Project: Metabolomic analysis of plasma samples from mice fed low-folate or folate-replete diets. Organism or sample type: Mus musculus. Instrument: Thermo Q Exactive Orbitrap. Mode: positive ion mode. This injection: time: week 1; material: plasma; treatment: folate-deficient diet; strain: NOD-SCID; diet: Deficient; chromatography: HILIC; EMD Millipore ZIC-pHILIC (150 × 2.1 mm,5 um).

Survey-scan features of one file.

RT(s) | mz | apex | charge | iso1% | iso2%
7 | 149.023 | 1.8e6 | - | - | -
18 | 85.076 | 2.9e6 | - | - | -
29 | 85.076 | 1.2e6 | - | - | -
39 | 149.023 | 2.0e6 | - | - | -
45 | 85.076 | 1.6e6 | - | - | -
61 | 125.071 | 2.8e6 | - | - | -
61 | 85.076 | 2.0e6 | - | - | -
73 | 146.980 | 1.7e6 | - | - | -
79 | 149.023 | 1.8e6 | - | - | -
82 | 85.076 | 2.3e6 | - | - | -
86 | 144.982 | 3.9e6 | - | - | -
86 | 146.980 | 1.7e6 | - | - | -
87 | 125.071 | 2.8e6 | - | - | -
91 | 627.534 | 3.5e6 | 1 | 46 | 15
91 | 904.589 | 3.2e6 | 1 | 55 | 19
92 | 885.366 | 7.5e6 | 1 | 59 | 17
92 | 902.393 | 6.5e6 | 1 | 64 | 21
92 | 869.371 | 2.6e6 | 1 | 55 | 16
92 | 85.076 | 1.8e6 | - | - | -
92 | 887.563 | 1.3e6 | 1 | 61 | -
93 | 86.951 | 4.1e6 | - | - | -
93 | 665.499 | 3.2e6 | 2 | 65 | -
93 | 578.436 | 3.0e6 | 2 | 67 | -
93 | 84.283 | 1.4e6 | - | - | -
93 | 723.541 | 1.4e6 | 2 | 104 | -
93 | 752.559 | 1.1e6 | 2 | 76 | -
94 | 636.478 | 2.8e6 | 2 | 77 | -
94 | 87.062 | 2.6e6 | - | - | -
94 | 549.416 | 2.2e6 | 2 | 61 | -
94 | 730.535 | 1.1e6 | 2 | 70 | -
95 | 84.396 | 3.7e6 | - | - | -
95 | 87.399 | 3.7e6 | - | - | -
95 | 607.457 | 3.0e6 | 2 | 80 | -
95 | 694.519 | 2.2e6 | 2 | 74 | -
95 | 520.395 | 1.2e6 | 2 | 59 | -
97 | 806.568 | 9.8e7 | 1 | 52 | -
97 | 808.582 | 4.9e7 | 1 | 47 | -
97 | 832.584 | 2.1e7 | 1 | 54 | -
97 | 780.552 | 1.1e7 | 1 | 48 | -
97 | 135.102 | 6.9e6 | - | - | -
97 | 830.569 | 5.7e6 | 1 | 44 | -
97 | 89.618 | 4.9e6 | - | - | -
97 | 757.555 | 4.9e6 | - | - | -
97 | 804.552 | 4.2e6 | 1 | 51 | -
97 | 89.729 | 2.5e6 | - | - | -
97 | 854.564 | 2.4e6 | 1 | 49 | 62
97 | 89.616 | 1.5e6 | - | - | -
97 | 86.950 | 1.5e6 | - | - | -
98 | 84.284 | 8.5e6 | - | - | -
98 | 84.283 | 2.3e6 | - | - | -
98 | 796.583 | 1.8e6 | - | - | -
98 | 312.326 | 1.2e6 | - | - | -
99 | 89.842 | 1.9e6 | - | - | -
99 | 768.587 | 1.3e6 | 1 | 67 | -
100 | 758.567 | 1.8e8 | 1 | 48 | -
100 | 782.567 | 1.3e8 | 1 | 48 | -
100 | 784.582 | 8.0e7 | 1 | 45 | -
100 | 834.599 | 3.8e7 | 1 | 57 | 21
100 | 756.551 | 9.8e6 | - | - | -
100 | 86.951 | 6.5e6 | - | - | -
100 | 84.396 | 4.4e6 | - | - | -
100 | 732.552 | 3.9e6 | 1 | 43 | -
100 | 87.175 | 3.3e6 | - | - | -
100 | 87.063 | 3.0e6 | - | - | -
100 | 90.177 | 2.1e6 | - | - | -
100 | 794.603 | 2.0e6 | 1 | 43 | -
100 | 87.287 | 1.7e6 | - | - | -
100 | 399.250 | 1.7e6 | - | - | -
100 | 92.732 | 1.7e6 | - | - | -
100 | 701.557 | 1.5e6 | - | - | -
100 | 858.583 | 1.5e6 | 1 | 53 | -
100 | 792.587 | 1.3e6 | - | - | -
100 | 744.552 | 1.0e6 | - | - | -
100 | 92.844 | 1.0e6 | - | - | -
101 | 786.598 | 1.2e8 | 1 | 48 | 18
101 | 810.599 | 8.6e7 | 1 | 50 | 27
101 | 90.066 | 4.0e6 | - | - | -
101 | 820.583 | 1.4e6 | - | - | -
102 | 282.279 | 7.1e7 | 1 | 21 | 2
102 | 760.581 | 6.8e7 | 1 | 42 | 11
102 | 393.285 | 2.8e7 | 1 | 20 | 3
102 | 280.263 | 2.6e7 | 1 | 18 | -
102 | 376.259 | 1.8e7 | 1 | 22 | -
102 | 87.399 | 5.7e6 | - | - | -
102 | 310.310 | 3.4e6 | 1 | 19 | -
102 | 772.583 | 3.0e6 | 1 | 52 | -
102 | 563.551 | 2.8e6 | 1 | 43 | -
102 | 84.508 | 2.8e6 | - | - | -
102 | 265.252 | 1.6e6 | 1 | 22 | -
102 | 303.231 | 1.3e6 | - | - | -
104 | 124.087 | 9.4e6 | - | - | -
104 | 703.573 | 5.7e6 | 1 | 41 | 13
104 | 125.000 | 3.6e6 | - | - | -
104 | 263.237 | 3.3e6 | 1 | 18 | -
104 | 734.568 | 3.1e6 | 1 | 46 | 13
104 | 87.511 | 2.7e6 | - | - | -
104 | 149.023 | 2.1e6 | - | - | -
104 | 838.625 | 1.4e6 | 1 | 37 | -
104 | 84.620 | 1.3e6 | - | - | -
104 | 98.071 | 1.3e6 | - | - | -
104 | 278.248 | 1.3e6 | - | - | -
104 | 561.535 | 1.3e6 | 1 | 58 | -
104 | 800.614 | 1.1e6 | 1 | 67 | -
106 | 239.164 | 4.0e6 | 1 | 10 | -
106 | 219.195 | 1.7e6 | - | - | -
106 | 279.232 | 1.3e6 | - | - | -
106 | 254.248 | 1.2e6 | - | - | -
107 | 256.263 | 2.8e6 | - | - | -
107 | 585.271 | 2.2e6 | 1 | 46 | -
107 | 549.375 | 1.7e6 | - | - | -
108 | 568.339 | 6.4e7 | 1 | 32 | -
108 | 550.387 | 3.8e6 | 1 | 30 | -
108 | 125.000 | 3.7e6 | - | - | -
108 | 526.292 | 2.1e6 | - | - | -
108 | 426.357 | 1.3e6 | 1 | 31 | -
108 | 566.321 | 1.1e6 | - | - | -
108 | 524.412 | 1.1e6 | - | - | -
108 | 571.359 | 1.1e6 | - | - | -
109 | 543.327 | 2.4e6 | - | - | -
110 | 813.681 | 1.0e6 | 1 | 48 | -
112 | 524.371 | 1.9e8 | 1 | 30 | 6
112 | 191.164 | 1.0e8 | 1 | 10 | -
112 | 546.357 | 2.8e7 | 1 | 28 | -
112 | 115.112 | 2.4e7 | 1 | 9 | -
112 | 173.154 | 6.5e6 | 1 | 10 | -
112 | 548.373 | 3.8e6 | - | - | -
112 | 208.191 | 3.6e6 | - | - | -
112 | 478.292 | 2.3e6 | 1 | 27 | -
112 | 499.348 | 2.1e6 | - | - | -
112 | 538.387 | 1.7e6 | - | - | -
112 | 253.143 | 1.3e6 | - | - | -
112 | 480.309 | 1.2e6 | 1 | 47 | -
113 | 520.340 | 2.8e8 | 1 | 29 | -
113 | 522.355 | 1.6e8 | 1 | 28 | -
113 | 544.340 | 1.4e8 | 1 | 29 | -
113 | 184.073 | 2.5e7 | 1 | 6 | -
113 | 117.091 | 5.1e6 | 1 | 7 | -
113 | 280.136 | 4.6e6 | 1 | 20 | -
113 | 125.000 | 3.5e6 | - | - | -
113 | 228.196 | 3.0e6 | 1 | 16 | -
113 | 502.293 | 2.8e6 | 1 | 27 | -
113 | 156.138 | 2.4e6 | - | - | -
113 | 100.076 | 1.9e6 | - | - | -
113 | 400.341 | 1.5e6 | - | - | -
113 | 158.154 | 1.0e6 | - | - | -
115 | 496.340 | 3.3e8 | 1 | 27 | -
115 | 542.324 | 7.2e6 | - | - | -
115 | 495.328 | 4.3e6 | - | - | -
115 | 510.355 | 4.0e6 | 1 | 33 | -
115 | 237.148 | 2.4e6 | 1 | 18 | -
115 | 520.299 | 1.8e6 | - | - | -
115 | 520.307 | 1.4e6 | - | - | -
115 | 991.670 | 1.4e6 | 1 | 59 | -
116 | 296.131 | 1.5e6 | - | - | -
116 | 508.339 | 1.5e6 | - | - | -
117 | 454.293 | 2.2e6 | - | - | -
117 | 251.185 | 1.5e6 | - | - | -
117 | 85.076 | 1.5e6 | - | - | -
117 | 254.211 | 1.0e6 | - | - | -
118 | 124.087 | 7.8e6 | - | - | -
118 | 468.308 | 2.3e6 | 1 | 29 | -
118 | 496.377 | 2.1e6 | 1 | 25 | -
118 | 496.370 | 1.3e6 | - | - | -
118 | 163.133 | 1.1e6 | - | - | -
120 | 498.346 | 1.5e7 | - | - | -
120 | 518.323 | 5.1e6 | 1 | 36 | -
120 | 482.324 | 3.2e6 | - | - | -
120 | 482.360 | 1.5e6 | - | - | -
120 | 476.306 | 1.4e6 | - | - | -
120 | 370.295 | 1.3e6 | 1 | 19 | -
121 | 494.324 | 1.5e7 | - | - | -
121 | 496.309 | 1.6e6 | - | - | -
121 | 432.280 | 1.3e6 | - | - | -
122 | 149.117 | 2.1e7 | 1 | 9 | -
122 | 269.099 | 1.4e6 | - | - | -
123 | 131.107 | 3.1e6 | - | - | -
123 | 89.059 | 2.9e6 | - | - | -
123 | 179.128 | 1.2e6 | - | - | -
124 | 125.000 | 2.5e6 | - | - | -
124 | 388.254 | 2.3e6 | 1 | 21 | -
124 | 172.133 | 1.2e6 | - | - | -
125 | 226.180 | 4.2e7 | 1 | 14 | -
125 | 244.191 | 1.3e7 | 1 | 14 | -
125 | 198.185 | 2.6e6 | 1 | 11 | -
125 | 180.175 | 2.1e6 | - | - | -
125 | 135.095 | 1.8e6 | - | - | -
125 | 193.143 | 1.7e6 | - | - | -
127 | 344.227 | 3.2e6 | - | - | -
127 | 512.335 | 1.6e6 | 1 | 25 | -
127 | 216.196 | 1.2e6 | - | - | -
128 | 135.102 | 4.1e8 | 1 | 0 | 1
128 | 89.060 | 5.4e7 | 1 | 4 | 1
128 | 73.065 | 3.5e7 | 1 | 6 | -
128 | 136.105 | 2.8e7 | 1 | 2 | -
128 | 114.091 | 2.7e7 | 1 | 7 | -
128 | 117.091 | 2.7e7 | 1 | 6 | -
128 | 130.086 | 1.5e7 | 1 | 6 | -
128 | 152.128 | 1.2e7 | 1 | 7 | -
128 | 312.218 | 5.0e6 | 1 | 10 | -
128 | 311.222 | 1.1e6 | - | - | -
128 | 91.075 | 1.1e6 | - | - | -
128 | 107.070 | 1.1e6 | - | - | -
128 | 428.302 | 1.1e6 | - | - | -
129 | 124.087 | 2.9e6 | 1 | 13 | -
129 | 157.083 | 1.1e6 | - | - | -
129 | 533.325 | 1.1e6 | - | - | -
130 | 346.222 | 5.9e6 | 1 | 24 | -
130 | 283.175 | 5.4e6 | 1 | 15 | -
130 | 212.164 | 4.9e6 | 1 | 13 | -
130 | 300.201 | 4.8e6 | 1 | 13 | -
130 | 230.140 | 1.6e6 | - | - | -
130 | 230.175 | 1.3e6 | - | - | -
130 | 380.255 | 1.2e6 | 1 | 35 | -
131 | 302.196 | 3.8e8 | 1 | 17 | 2
131 | 239.149 | 5.9e7 | 1 | 9 | 1
131 | 248.222 | 2.5e7 | 1 | 16 | -
131 | 256.175 | 8.5e6 | 1 | 11 | -
131 | 133.086 | 2.8e6 | 1 | 12 | 18
131 | 222.058 | 2.3e6 | - | - | -
131 | 102.091 | 2.3e6 | - | - | -
131 | 426.321 | 1.6e6 | 1 | 35 | -
131 | 265.164 | 1.6e6 | - | - | -
131 | 202.107 | 1.3e6 | - | - | -
131 | 184.170 | 1.3e6 | - | - | -
131 | 274.183 | 1.0e6 | - | - | -
131 | 106.086 | 1.0e6 | - | - | -
131 | 290.232 | 1.0e6 | - | - | -
132 | 218.102 | 1.2e7 | 1 | 9 | -
132 | 130.050 | 5.2e6 | 1 | 6 | -
132 | 402.212 | 3.2e6 | 1 | 21 | -
132 | 310.201 | 2.2e6 | 1 | 16 | -
132 | 172.060 | 1.9e6 | - | - | -
132 | 177.112 | 1.6e6 | - | - | -
132 | 198.149 | 1.5e6 | - | - | -
133 | 412.209 | 3.9e6 | 1 | 18 | -
135 | 827.748 | 6.6e6 | 3 | 140 | -
135 | 833.423 | 2.5e6 | 3 | 135 | -
137 | 195.123 | 2.9e7 | 1 | 9 | 1
138 | 117.091 | 3.8e6 | - | - | -
139 | 247.166 | 2.8e6 | 1 | 14 | -
140 | 120.081 | 1.1e6 | - | - | -
142 | 246.206 | 1.4e7 | 1 | 13 | -
143 | 260.185 | 1.1e6 | 1 | 21 | -
147 | 125.071 | 2.7e6 | - | - | -
152 | 138.091 | 1.0e6 | - | - | -
159 | 151.096 | 1.2e7 | 1 | 7 | 1
160 | 168.123 | 1.5e6 | 1 | 8 | -
162 | 89.060 | 4.3e6 | - | - | -
165 | 202.170 | 1.4e6 | - | - | -
165 | 162.076 | 1.0e6 | 1 | 9 | -
166 | 102.091 | 1.1e6 | - | - | -
167 | 125.071 | 2.8e6 | 1 | 10 | -
167 | 158.045 | 1.2e6 | 1 | 8 | -
169 | 194.081 | 4.7e6 | - | - | -
169 | 204.087 | 3.0e6 | - | - | -
169 | 146.980 | 1.6e6 | - | - | -
169 | 118.086 | 1.2e6 | - | - | -
170 | 202.180 | 2.1e8 | 1 | 12 | -
170 | 102.091 | 1.2e6 | - | - | -
175 | 202.171 | 1.3e6 | 1 | 19 | -
175 | 124.059 | 1.2e6 | - | - | -
177 | 144.982 | 3.9e6 | - | - | -
179 | 123.058 | 1.7e6 | - | - | -
182 | 123.055 | 1.0e8 | 1 | 7 | -
184 | 154.050 | 4.2e6 | 1 | 8 | -
184 | 136.039 | 3.4e6 | 1 | 9 | -
185 | 246.170 | 2.7e6 | 1 | 12 | -
187 | 124.087 | 3.9e6 | - | - | -
189 | 247.108 | 2.0e6 | 1 | 14 | -
191 | 153.066 | 1.8e7 | 1 | 8 | -
194 | 125.071 | 2.7e6 | - | - | -
194 | 154.086 | 1.0e6 | 1 | 8 | -
195 | 144.982 | 5.5e6 | - | - | -
196 | 85.076 | 1.6e6 | - | - | -
197 | 130.086 | 5.0e6 | 1 | 6 | -
197 | 148.097 | 2.4e6 | 1 | 7 | -
197 | 170.118 | 1.7e6 | - | - | -
210 | 116.071 | 2.9e6 | 1 | 6 | -
212 | 134.081 | 8.4e6 | 1 | 7 | -
212 | 106.086 | 2.6e6 | 1 | 5 | -
213 | 154.061 | 2.7e6 | - | - | -
215 | 286.103 | 1.1e6 | 1 | 14 | -
219 | 233.158 | 3.2e6 | 1 | 7 | -
224 | 232.154 | 2.7e7 | - | - | -
226 | 150.113 | 1.7e6 | 1 | 7 | -
231 | 168.066 | 2.1e6 | 1 | 9 | -
231 | 150.055 | 1.9e6 | - | - | -
239 | 137.046 | 1.5e6 | 1 | 5 | -
243 | 137.046 | 1.4e6 | - | - | -
245 | 134.060 | 7.6e6 | 1 | 9 | -
245 | 206.081 | 1.2e6 | 1 | 9 | -
258 | 125.071 | 2.8e6 | - | - | -
259 | 114.055 | 4.2e6 | 1 | 6 | -
262 | 139.050 | 7.5e6 | 1 | 7 | -
262 | 177.095 | 3.7e6 | - | - | -
264 | 126.066 | 1.0e6 | - | - | -
265 | 125.071 | 2.8e6 | - | - | -
266 | 177.095 | 4.6e6 | - | - | -
270 | 84.044 | 1.9e6 | - | - | -
271 | 114.055 | 1.9e6 | - | - | -
278 | 176.092 | 9.6e7 | 1 | 8 | 1
278 | 258.170 | 1.7e7 | 1 | 14 | 1
278 | 84.044 | 2.7e6 | 1 | 5 | -
278 | 159.065 | 2.0e6 | 1 | 8 | -
280 | 130.050 | 1.7e7 | - | - | -
280 | 130.086 | 6.9e6 | 1 | 6 | -
282 | 114.066 | 5.2e7 | 1 | 4 | -
282 | 117.085 | 3.0e7 | 1 | 4 | -
282 | 218.139 | 1.1e7 | 1 | 12 | 1
282 | 166.072 | 2.0e6 | 1 | 8 | -
288 | 220.118 | 1.0e7 | 1 | 10 | -
288 | 125.071 | 2.9e6 | - | - | -
289 | 226.082 | 2.9e6 | 1 | 13 | -
289 | 112.051 | 1.0e6 | - | - | -
293 | 162.076 | 2.7e6 | 1 | 7 | -
295 | 176.113 | 2.7e7 | - | - | -
295 | 121.084 | 4.1e6 | - | - | -
295 | 124.087 | 3.9e6 | - | - | -
296 | 144.982 | 4.8e6 | - | - | -
297 | 118.065 | 1.4e6 | - | - | -
299 | 128.101 | 2.8e6 | - | - | -
299 | 229.155 | 2.2e6 | 1 | 16 | -
301 | 166.086 | 8.5e7 | 1 | 10 | -
301 | 120.081 | 7.8e7 | 1 | 7 | -
301 | 121.084 | 6.1e6 | 1 | 4 | -
302 | 111.081 | 1.6e6 | - | - | -
302 | 131.049 | 1.2e6 | 1 | 9 | -
303 | 176.113 | 4.7e7 | - | - | -
303 | 129.105 | 4.4e7 | - | - | -
303 | 103.054 | 1.5e6 | 1 | 9 | -
305 | 175.110 | 3.4e6 | - | - | -
305 | 128.101 | 3.1e6 | - | - | -
305 | 149.060 | 1.2e6 | 1 | 16 | -
305 | 85.076 | 1.1e6 | - | - | -
307 | 828.416 | 3.9e6 | - | - | -
308 | 125.071 | 2.3e6 | - | - | -
308 | 120.102 | 1.2e6 | - | - | -
310 | 833.423 | 1.5e6 | 3 | 145 | -
312 | 212.095 | 6.7e7 | 1 | 8 | 5
316 | 171.113 | 2.7e6 | - | - | -
316 | 141.066 | 1.1e6 | - | - | -
319 | 828.750 | 2.2e6 | - | - | -
321 | 827.748 | 4.1e6 | 3 | 125 | -
324 | 137.046 | 6.6e6 | 1 | 6 | -
325 | 112.051 | 6.6e6 | 1 | 5 | 9
325 | 144.982 | 5.2e6 | - | - | -
327 | 125.071 | 2.7e6 | - | - | -
328 | 86.096 | 4.1e6 | - | - | -
335 | 86.096 | 1.5e7 | - | - | -
335 | 102.066 | 1.0e6 | - | - | -
337 | 144.102 | 1.2e6 | 1 | 8 | -
338 | 262.165 | 1.7e6 | 1 | 14 | -
342 | 87.100 | 1.7e6 | - | - | -
342 | 209.092 | 1.6e6 | 1 | 16 | -
345 | 132.102 | 6.7e7 | 1 | 7 | -
345 | 76.076 | 1.0e7 | - | - | -
346 | 86.096 | 3.1e7 | - | - | -
346 | 139.119 | 1.6e7 | 1 | 1 | 1
348 | 76.076 | 1.9e7 | - | - | -
348 | 144.982 | 4.6e6 | - | - | -
349 | 828.751 | 2.1e6 | - | - | -
351 | 133.106 | 3.0e6 | - | - | -
352 | 144.982 | 5.3e6 | - | - | -
354 | 76.076 | 2.3e7 | 1 | 3 | -
354 | 118.086 | 1.9e6 | - | - | -
355 | 151.144 | 1.6e6 | 1 | 8 | -
355 | 204.131 | 1.3e6 | 1 | 9 | -
356 | 137.046 | 2.2e6 | - | - | -
358 | 202.119 | 2.7e6 | 1 | 9 | 67
359 | 204.123 | 2.6e8 | 1 | 10 | 1
359 | 85.028 | 1.9e6 | - | - | -
359 | 172.170 | 1.3e6 | 1 | 12 | -
360 | 833.758 | 1.8e6 | 3 | 78 | -
361 | 162.076 | 1.3e7 | 1 | 7 | -
362 | 145.050 | 1.6e6 | - | - | -
362 | 116.071 | 1.2e6 | - | - | -
362 | 168.090 | 1.1e6 | - | - | -
363 | 130.050 | 2.8e6 | - | - | -
363 | 833.423 | 1.4e6 | - | - | -
365 | 162.076 | 1.1e7 | - | - | -
366 | 139.119 | 1.9e7 | - | - | -
366 | 144.982 | 5.9e6 | - | - | -
366 | 193.155 | 1.4e6 | 1 | 8 | -
366 | 89.060 | 1.1e6 | - | - | -
367 | 118.081 | 1.6e6 | - | - | -
368 | 92.110 | 1.1e7 | - | - | -
368 | 747.270 | 1.7e6 | 1 | 46 | 17
368 | 130.086 | 1.4e6 | - | - | -
368 | 118.120 | 1.1e6 | - | - | -
369 | 86.096 | 3.5e7 | 1 | 6 | -
369 | 139.119 | 2.1e7 | - | - | -
369 | 559.150 | 1.4e6 | 1 | 24 | -
369 | 202.180 | 1.2e6 | - | - | -
369 | 118.092 | 1.0e6 | - | - | -
370 | 118.119 | 1.1e6 | - | - | -
372 | 137.046 | 6.4e7 | - | - | -
372 | 291.070 | 8.4e6 | 1 | 11 | 2
372 | 307.044 | 3.4e6 | 1 | 16 | -
372 | 119.083 | 1.1e6 | - | - | -
373 | 118.086 | 3.3e8 | 1 | 6 | -
